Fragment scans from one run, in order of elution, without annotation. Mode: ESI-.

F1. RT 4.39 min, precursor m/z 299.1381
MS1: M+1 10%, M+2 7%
M/Z: 130.0881
Abund: 999

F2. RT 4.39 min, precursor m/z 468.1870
M/Z: 130.0881,299.1381
Abund: 999,150

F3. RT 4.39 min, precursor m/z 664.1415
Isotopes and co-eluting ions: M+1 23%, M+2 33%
M/Z: 130.0897,228.0612,299.1357
Abund: 425,141,999

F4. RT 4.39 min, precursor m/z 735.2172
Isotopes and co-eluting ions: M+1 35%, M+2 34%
M/Z: 130.0881,228.0612,299.1381,300.1378,468.1779
Abund: 102,65,999,22,45

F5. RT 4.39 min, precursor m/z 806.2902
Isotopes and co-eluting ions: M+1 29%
M/Z: 130.0881,299.1381,300.1402,468.1900,637.2271
Abund: 77,999,25,82,47

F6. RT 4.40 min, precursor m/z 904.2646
M/Z: 130.0913,228.0633,299.1381,300.1353,468.1870,566.1690,637.2341
Abund: 48,33,999,22,189,68,171

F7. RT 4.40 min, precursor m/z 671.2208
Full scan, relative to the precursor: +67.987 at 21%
M/Z: 130.0881,131.0837,156.9924,164.0723,206.0157,228.0612,258.0658,283.1643,284.1701,284.1820,299.1357,300.1159,300.1499,315.0886,331.0543,333.1182,334.1165,371.1558
Abund: 636,25,25,164,25,49,25,999,49,25,922,25,49,25,25,655,25,25

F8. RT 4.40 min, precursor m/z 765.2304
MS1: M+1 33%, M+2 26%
M/Z: 89.0268,130.0865,164.0687,164.0795,204.0119,256.0607,258.0748,283.1643,299.1405,300.1499,301.1196,333.1284,425.1044,427.1261,468.1840,468.1992,596.1759,597.1575
Abund: 120,120,48,48,24,24,999,120,803,48,24,96,48,120,48,24,72,24

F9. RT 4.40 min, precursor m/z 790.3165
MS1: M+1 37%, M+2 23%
M/Z: 130.0865,258.0771,283.1596,299.1405,452.2206,621.2567
Abund: 70,77,999,290,159,72

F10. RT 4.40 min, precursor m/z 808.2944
M/Z: 130.0865,283.1620,298.1983,299.1381,300.1378,301.0562,301.1367,372.1255,410.0932,452.1937,468.1718,469.1817,470.1806,470.2080,471.1713,621.2637,637.2306,639.2433
Abund: 144,425,23,999,172,23,449,23,23,45,45,34,67,45,23,45,23,84

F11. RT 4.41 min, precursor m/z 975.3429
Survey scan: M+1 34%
M/Z: 130.0881,283.1549,299.1357,300.1353,301.1440,468.1840,469.2030,470.1867,637.2341,638.2419,638.2667,639.2327,806.2767,806.3406,807.2825
Abund: 44,22,999,55,104,188,33,22,689,33,33,22,181,22,33

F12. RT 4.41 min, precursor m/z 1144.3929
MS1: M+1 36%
M/Z: 130.0881,299.1381,300.1353,301.1318,315.0861,468.1870,469.1878,621.2742,637.2448,638.2526,638.2774,806.2927,807.2785,877.1412,915.0162,975.0729,975.2440,975.2923,975.3362,976.3677,1013.2483,1144.3848
Abund: 101,999,101,34,34,277,67,34,803,101,34,537,67,34,34,34,34,167,387,34,34,135

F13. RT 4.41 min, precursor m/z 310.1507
M/Z: 43.0224,59.0174,71.0167,85.0302,89.0280,101.0266,113.0263,130.0896
Abund: 22,503,371,22,999,51,75,618

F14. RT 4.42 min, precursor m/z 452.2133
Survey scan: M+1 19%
M/Z: 130.0880,146.0454,218.0970,256.0605,283.1617,284.1556,284.1769,310.0948,414.2348,430.2182,430.2357
Abund: 999,43,22,22,900,22,43,22,43,352,64

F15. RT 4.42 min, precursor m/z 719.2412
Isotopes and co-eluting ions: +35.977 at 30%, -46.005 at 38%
M/Z: 130.0880,146.0403,212.0879,218.0970,228.0673,283.1617,299.1135,299.1378,315.1007,381.1430,387.1467,397.1106,452.1992,506.0992,550.1876,653.3994
Abund: 174,116,116,58,58,999,116,558,232,58,58,58,58,58,58,58

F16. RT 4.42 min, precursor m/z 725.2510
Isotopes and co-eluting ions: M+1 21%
M/Z: 89.0254,146.0420,212.0818,217.0172,218.1074,219.1004,258.0768,275.2214,283.1617,299.1451,300.1326,315.1082,353.0496,387.1523,388.1482,425.0924,426.1215,556.1992,557.0909,594.1494,594.1733
Abund: 49,49,49,98,999,49,98,49,322,246,49,49,49,732,49,197,49,197,49,98,98

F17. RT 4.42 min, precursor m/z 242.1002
M/Z: 43.0206,43.0261,44.9976,59.0120,61.9878,71.0131,89.0254,130.0912,132.0877
Abund: 105,21,21,42,84,21,999,342,21

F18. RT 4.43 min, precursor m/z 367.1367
M/Z: 43.0197,58.0295,71.0143,74.0272,84.0496,88.0391,102.0602,113.0203,115.0218,146.0454,146.0845,147.0558,157.0362,169.0280,187.0474,205.0566,218.1012,277.0661
Abund: 43,26,26,34,26,43,232,34,83,999,42,26,43,34,110,26,34,26

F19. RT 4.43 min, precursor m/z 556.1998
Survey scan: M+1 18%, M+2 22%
M/Z: 88.0391,130.0832,130.0960,146.0505,146.0845,218.1012,219.1129,256.0470,299.1305,387.1025,387.1329,387.1495
Abund: 114,28,28,85,57,999,28,28,28,28,57,154

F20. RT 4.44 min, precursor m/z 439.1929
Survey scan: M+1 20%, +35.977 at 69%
M/Z: 88.0392,146.0795,218.1055
Abund: 569,135,999

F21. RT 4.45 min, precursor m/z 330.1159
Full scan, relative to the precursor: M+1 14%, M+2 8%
M/Z: 59.0164,71.0156,85.0174,88.0458,89.0242,101.0225,102.0547,113.0264,119.0348,128.0321,130.0833,146.0422,146.0846,154.0485,218.1035
Abund: 40,126,27,249,999,66,40,27,66,27,294,53,109,27,40

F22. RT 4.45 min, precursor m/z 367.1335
M/Z: 43.0197,58.0306,74.0273,89.0255,100.0419,102.0532,113.0279,115.0219,119.0332,130.0865,146.0473,169.0355,187.0399,277.0757
Abund: 26,35,47,34,31,168,53,43,84,407,999,22,70,30

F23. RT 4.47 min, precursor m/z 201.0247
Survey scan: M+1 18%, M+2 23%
M/Z: 41.9964,59.0110,78.9596,80.9625,87.0597,89.0215,125.0040,126.0035
Abund: 200,599,999,200,200,400,400,200

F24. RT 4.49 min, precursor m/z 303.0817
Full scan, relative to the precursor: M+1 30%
M/Z: 44.0153,61.9913,71.0109,71.0488,88.0393,88.0445,130.0882,131.0918,141.9351,146.0831,146.0932,218.0974
Abund: 250,999,250,250,749,250,500,749,500,999,250,250

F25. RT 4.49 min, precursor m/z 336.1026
M/Z: 42.9986,73.0285,88.0406,89.0149,89.0335,115.0220,117.0168,149.0582,166.0727,176.0564,187.0400,194.0652
Abund: 333,666,333,333,333,999,666,333,666,666,333,666

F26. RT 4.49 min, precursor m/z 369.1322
M/Z: 46.9979,59.0164,74.0237,83.0109,89.0256,100.0448,101.0225,102.0519,119.0364,146.0491,147.0493,148.0461
Abund: 360,113,40,40,80,280,40,40,149,279,40,999

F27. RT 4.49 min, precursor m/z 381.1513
M/Z: 72.0472,74.0273,98.0228,116.0354,130.0850,160.0602
Abund: 180,332,72,751,26,999

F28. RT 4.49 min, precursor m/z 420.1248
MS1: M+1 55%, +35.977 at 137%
M/Z: 74.0285,78.9584,88.0432,116.0324,124.9993,146.0847,152.9953,160.0655,171.0033,199.0353,200.0416,218.1078
Abund: 30,60,60,30,155,30,45,75,75,999,30,60

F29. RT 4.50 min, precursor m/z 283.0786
M/Z: 61.9879,130.0865
Abund: 999,190

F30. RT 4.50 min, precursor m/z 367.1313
M/Z: 43.0197,58.0296,71.0120,74.0273,84.0484,102.0546,113.0248,115.0189,146.0472,157.0310,169.0281,187.0379,205.0527,277.0686
Abund: 25,25,20,59,20,191,27,48,999,20,20,54,25,25

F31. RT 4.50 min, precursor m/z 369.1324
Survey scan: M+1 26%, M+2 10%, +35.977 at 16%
M/Z: 46.9969,59.0142,71.0144,89.0255,100.0391,101.0253,102.0575,115.0204,119.0347,142.0521,146.0455,148.0459
Abund: 388,190,34,104,155,123,26,26,166,26,202,999

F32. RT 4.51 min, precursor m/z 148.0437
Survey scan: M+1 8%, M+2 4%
M/Z: 46.9969
Abund: 999

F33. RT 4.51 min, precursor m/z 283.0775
M/Z: 61.9901,74.0248,98.0213,130.0897
Abund: 999,40,22,47

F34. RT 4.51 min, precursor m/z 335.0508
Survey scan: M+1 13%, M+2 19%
M/Z: 42.9994,46.9978,59.0142,71.0144,89.0255,100.0377,113.0308,114.0249,119.0363,147.0457,148.0459,164.0668
Abund: 32,175,32,32,999,32,32,64,96,32,452,32

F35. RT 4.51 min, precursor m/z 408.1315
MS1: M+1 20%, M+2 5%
M/Z: 42.9994,71.0167,83.0133,85.0083,88.0418,100.0405,101.0267,113.0263,115.0189,142.0521,145.0318,154.0537,157.0293,169.0318,187.0398,187.1090,205.0487,217.0505,228.0717,247.0684,307.0836,318.1062
Abund: 52,100,52,319,52,70,87,98,120,155,835,70,225,111,548,205,70,999,173,87,760,292

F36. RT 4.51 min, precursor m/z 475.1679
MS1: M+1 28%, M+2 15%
M/Z: 88.0431,146.0846,218.1075,219.1027
Abund: 406,151,999,27

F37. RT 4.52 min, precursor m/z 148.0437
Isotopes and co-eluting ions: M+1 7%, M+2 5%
M/Z: 46.9988
Abund: 999

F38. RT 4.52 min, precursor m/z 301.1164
M/Z: 46.9959,59.0099,80.9119,88.0392,100.0377,116.0550,130.0881,146.0745,147.0833,148.0289,148.0477,218.0993
Abund: 999,200,200,200,200,200,999,200,200,200,599,400

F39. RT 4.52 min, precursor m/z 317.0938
M/Z: 46.9959,59.0120,71.0156,74.0249,88.0445,89.0229,89.0401,100.0405,102.0518,130.0881,146.0439,147.0884,148.0426,156.0361,174.9934,186.0419,216.0518,227.0904
Abund: 621,40,80,40,80,40,40,40,40,999,80,80,868,80,40,80,120,40

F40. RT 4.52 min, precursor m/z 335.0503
M/Z: 46.9959,68.9935,87.0047,89.0202,100.0391,100.0503,114.0220,114.0355,130.0865,148.0477,164.0687,186.0439
Abund: 999,31,31,31,94,63,31,31,94,613,63,31

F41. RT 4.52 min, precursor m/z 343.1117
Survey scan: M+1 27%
M/Z: 46.9930,72.0435,72.0483,74.0297,88.0392,98.0241,98.0603,100.0349,116.0323,146.0490,148.0494,160.0619
Abund: 159,159,80,836,80,319,159,80,847,159,319,999

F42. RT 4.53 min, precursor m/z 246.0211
M/Z: 46.9998,48.9904,59.0142,71.0132,71.0523,84.0137,85.0096,88.0418,98.9766,99.0451,100.0377,116.0323,116.0732,146.0864,148.0460,164.0633,187.1052
Abund: 999,21,21,21,106,21,42,148,21,42,42,21,42,106,42,21,21

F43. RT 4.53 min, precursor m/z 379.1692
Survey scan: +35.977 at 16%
M/Z: 72.0507,74.0237,88.0379,98.0269,116.0354,124.9976,130.0849,146.0864,160.0654,218.1014
Abund: 58,395,136,78,960,39,39,78,999,149

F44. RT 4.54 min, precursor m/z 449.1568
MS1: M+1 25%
M/Z: 58.0307,83.0121,85.0096,100.0419,142.0538,145.0319,148.0494,154.0502,157.0346,166.0563,168.0541,187.0437,210.0488,217.0506,228.0697,246.0623,246.0822,247.0596,318.1088,330.0963,348.1039,349.1165
Abund: 40,80,80,60,205,353,40,40,60,40,60,132,40,238,205,40,40,999,40,60,586,40

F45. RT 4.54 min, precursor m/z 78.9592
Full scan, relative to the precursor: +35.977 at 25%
M/Z: 62.9674,78.9596
Abund: 999,999

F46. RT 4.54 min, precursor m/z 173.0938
M/Z: 131.0771
Abund: 999

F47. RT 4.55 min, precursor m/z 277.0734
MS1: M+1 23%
M/Z: 43.0013,59.0098,71.0120,89.0281,115.0188,127.0212,146.0845,157.0310,187.0436
Abund: 123,123,246,246,615,123,123,246,999

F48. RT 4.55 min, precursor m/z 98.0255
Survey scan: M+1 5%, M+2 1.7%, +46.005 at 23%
M/Z: 42.0000
Abund: 999

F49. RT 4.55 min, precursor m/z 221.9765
M/Z: 46.9978
Abund: 999

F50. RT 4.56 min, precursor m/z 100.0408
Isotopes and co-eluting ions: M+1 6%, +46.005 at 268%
M/Z: 42.0001
Abund: 999

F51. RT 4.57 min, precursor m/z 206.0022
M/Z: 46.9978,78.9546
Abund: 999,250

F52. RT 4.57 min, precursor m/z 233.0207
M/Z: 46.9940,59.0142,59.0207,61.9868,154.9462
Abund: 75,225,75,999,75

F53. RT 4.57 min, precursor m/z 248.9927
M/Z: 46.9940,61.9901,176.8589,233.1459
Abund: 220,999,110,110

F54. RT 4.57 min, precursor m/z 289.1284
M/Z: 42.0001,88.0431,89.0228,96.0434,98.0297,110.0584,121.0407,125.0746,131.0917,153.0664
Abund: 999,200,200,200,200,200,200,599,200,200

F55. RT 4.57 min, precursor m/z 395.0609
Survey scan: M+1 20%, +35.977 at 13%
M/Z: 46.9930,59.0120,89.0228,100.0377,101.0281,119.0409,142.0572,148.0408,174.0763,395.0583
Abund: 27,54,54,54,54,107,54,999,27,107

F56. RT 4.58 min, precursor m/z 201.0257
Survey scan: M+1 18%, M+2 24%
M/Z: 59.0131,68.9923,89.0255
Abund: 999,151,453

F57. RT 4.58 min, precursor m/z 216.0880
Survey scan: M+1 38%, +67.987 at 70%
M/Z: 42.0001,59.0120,71.0132,72.0089,74.0224,83.9338,100.0405,127.8636,144.0284
Abund: 666,333,333,999,333,333,333,333,333

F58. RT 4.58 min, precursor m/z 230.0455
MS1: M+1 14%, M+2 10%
M/Z: 46.9959,59.0142,72.0113,130.0881,148.0425
Abund: 999,105,53,211,53

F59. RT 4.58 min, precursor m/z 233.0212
M/Z: 45.9947,46.9978,48.9923,59.0153,61.9890,130.0865
Abund: 57,114,57,227,999,114

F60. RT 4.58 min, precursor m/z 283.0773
M/Z: 61.9890
Abund: 999

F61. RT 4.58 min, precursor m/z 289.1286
M/Z: 41.9973,44.0143,59.0142,61.9857,110.0584,125.0746,130.0865,152.0806,153.0716
Abund: 999,333,333,999,333,999,333,666,666

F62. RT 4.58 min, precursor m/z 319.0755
M/Z: 46.9969,48.9933,59.0196,61.9879,88.0365,89.0228,100.0433,125.0699,132.0152,146.0829,148.0425,157.0786,187.0398,188.0405
Abund: 999,31,31,31,31,31,155,31,31,93,735,31,31,31

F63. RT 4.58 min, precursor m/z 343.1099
M/Z: 46.9959,74.0273,98.0283,100.0461,116.0338,148.0442,160.0458,160.0636
Abund: 144,144,72,72,288,999,72,288

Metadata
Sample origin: Homo sapiens
MS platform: ABI Sciex 6600 TripleTOF
Genotype: circLARP2 knockout
Strain: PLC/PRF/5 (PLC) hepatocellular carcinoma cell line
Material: Cultured cells
Run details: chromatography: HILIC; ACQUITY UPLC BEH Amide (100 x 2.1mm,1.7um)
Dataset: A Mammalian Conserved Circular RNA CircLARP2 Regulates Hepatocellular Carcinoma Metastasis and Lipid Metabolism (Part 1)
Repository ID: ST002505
